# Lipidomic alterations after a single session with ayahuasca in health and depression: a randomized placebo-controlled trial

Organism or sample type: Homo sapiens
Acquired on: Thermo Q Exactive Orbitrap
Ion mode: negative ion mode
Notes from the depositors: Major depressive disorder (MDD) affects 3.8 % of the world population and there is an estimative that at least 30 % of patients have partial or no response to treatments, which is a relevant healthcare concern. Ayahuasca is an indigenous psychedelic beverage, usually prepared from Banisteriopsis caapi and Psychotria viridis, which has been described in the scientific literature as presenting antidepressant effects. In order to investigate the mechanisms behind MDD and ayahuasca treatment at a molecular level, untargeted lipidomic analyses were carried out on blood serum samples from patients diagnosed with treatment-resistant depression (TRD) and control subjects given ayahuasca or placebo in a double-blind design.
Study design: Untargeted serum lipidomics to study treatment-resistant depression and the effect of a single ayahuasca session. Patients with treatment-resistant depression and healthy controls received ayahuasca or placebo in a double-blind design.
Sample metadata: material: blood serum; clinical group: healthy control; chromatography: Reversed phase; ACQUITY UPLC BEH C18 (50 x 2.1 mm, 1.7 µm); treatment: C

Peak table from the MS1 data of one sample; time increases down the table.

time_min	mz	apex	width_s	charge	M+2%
12.04	329.1971	2.5e5	63	-	-
12.04	135.0452	2.4e5	11	-	-
12.04	432.9510	2.2e5	8	-	-
12.04	151.0764	2.1e5	9	-	-
12.05	373.2231	4.2e5	71	-	-
12.05	343.2124	4.0e5	70	-	-
12.05	229.1808	3.6e5	102	-	-
12.05	371.2802	3.6e5	68	-	-
12.05	353.3061	3.1e5	23	-	-
12.05	208.0156	2.8e5	59	-	-
12.05	423.4208	2.8e5	32	-	-
12.05	459.2963	2.4e5	6	-	-
12.05	405.2497	1.9e5	9	-	-
12.07	319.1763	3.3e5	100	-	-
12.07	366.9935	2.0e5	4	-	-
12.07	399.2751	2.0e5	6	-	-
12.08	359.2077	5.3e5	55	-	-
12.08	199.1340	3.6e5	102	-	-
12.08	192.1395	3.6e5	88	-	-
12.08	217.0139	3.3e5	6	-	-
12.08	255.1604	3.0e5	66	-	-
12.08	424.3879	2.8e5	46	-	-
12.08	241.0708	2.6e5	6	-	-
12.08	351.1577	2.6e5	19	-	-
12.09	315.1811	5.2e5	90	-	-
12.09	287.1138	4.6e5	75	-	-
12.09	341.2697	4.4e5	102	-	-
12.09	371.1713	4.3e5	95	-	-
12.09	405.2130	4.2e5	110	-	-
12.09	477.2704	3.0e5	38	-	-
12.09	341.1604	3.0e5	21	-	-
12.09	547.3117	2.8e5	4	-	-
12.09	165.0669	2.7e5	35	-	-
12.09	352.2131	2.2e5	3	-	-
12.10	507.4780	5.0e5	80	-	-
12.10	425.3274	4.4e5	37	-	-
12.10	429.2492	4.4e5	33	-	-
12.10	385.1874	3.9e5	95	-	-
12.10	172.1425	3.8e5	96	-	-
12.10	387.1661	3.6e5	100	-	-
12.10	203.0926	3.3e5	23	-	-
12.10	382.3409	3.3e5	55	-	-
12.10	282.2521	2.7e5	12	-	-
12.10	433.2808	2.6e5	21	-	-
12.10	514.3046	2.5e5	19	-	-
12.10	469.1576	2.3e5	6	-	-
12.10	337.1421	2.2e5	6	-	-
12.10	353.2699	2.1e5	7	-	-
12.10	112.0768	2.1e5	8	-	-
12.10	339.2169	1.7e5	6	-	-
12.11	333.1920	4.2e5	105	-	-
12.11	443.2285	4.1e5	26	-	-
12.11	321.1555	4.1e5	62	-	-
12.11	257.2397	3.1e5	11	-	-
12.11	283.1186	3.1e5	41	-	-
12.11	357.2283	3.0e5	55	-	-
12.11	351.2519	2.8e5	20	-	-
12.11	523.2554	2.5e5	17	-	-
12.13	403.2701	4.0e5	83	-	-
12.13	327.2178	3.6e5	83	-	-
12.13	397.3321	3.6e5	79	-	-
12.13	369.1917	2.9e5	7	-	-
12.13	335.1267	2.6e5	10	-	-
12.13	126.9050	2.5e5	8	-	-
12.13	452.2142	2.4e5	5	-	-
12.13	159.1026	2.4e5	15	-	-
12.13	118.9183	2.3e5	28	-	-
12.13	279.1005	2.3e5	8	-	-
12.13	279.1637	2.2e5	4	-	-
12.14	459.3271	4.2e5	100	-	-
12.14	203.9827	2.9e5	20	-	-
12.14	347.2076	2.8e5	36	-	-
12.14	343.1399	2.6e5	3	-	-
12.14	187.0613	2.4e5	10	-	-
12.14	413.3270	2.3e5	6	-	-
12.14	323.0903	2.3e5	10	-	-
12.14	377.1820	2.3e5	6	-	-
12.14	618.2983	2.1e5	5	-	-
12.15	417.3224	5.0e5	56	-	-
12.15	187.1340	3.8e5	98	-	-
12.15	509.3531	3.7e5	23	-	-
12.15	108.9965	2.8e5	9	-	-
12.15	110.9758	2.6e5	11	-	-
12.15	662.5504	2.5e5	5	-	-
12.15	436.1823	2.5e5	28	-	-
12.15	236.1054	2.3e5	11	-	-
12.16	261.1344	3.6e5	103	-	-
12.16	519.1489	3.2e5	34	-	-
12.16	531.3172	3.1e5	14	-	-
12.16	439.3791	2.7e5	16	-	-
12.16	351.2204	2.4e5	6	-	-
12.16	201.1498	2.3e5	12	-	-
12.16	383.3533	2.2e5	6	-	-
12.17	285.1346	4.5e5	95	-	-
12.17	212.1293	4.0e5	90	-	-
12.17	375.2388	4.0e5	76	-	-
12.17	355.1762	3.9e5	60	-	-
12.17	214.1531	3.3e5	79	-	-
12.17	283.2282	3.2e5	75	-	-
12.17	411.3118	3.0e5	4	-	-
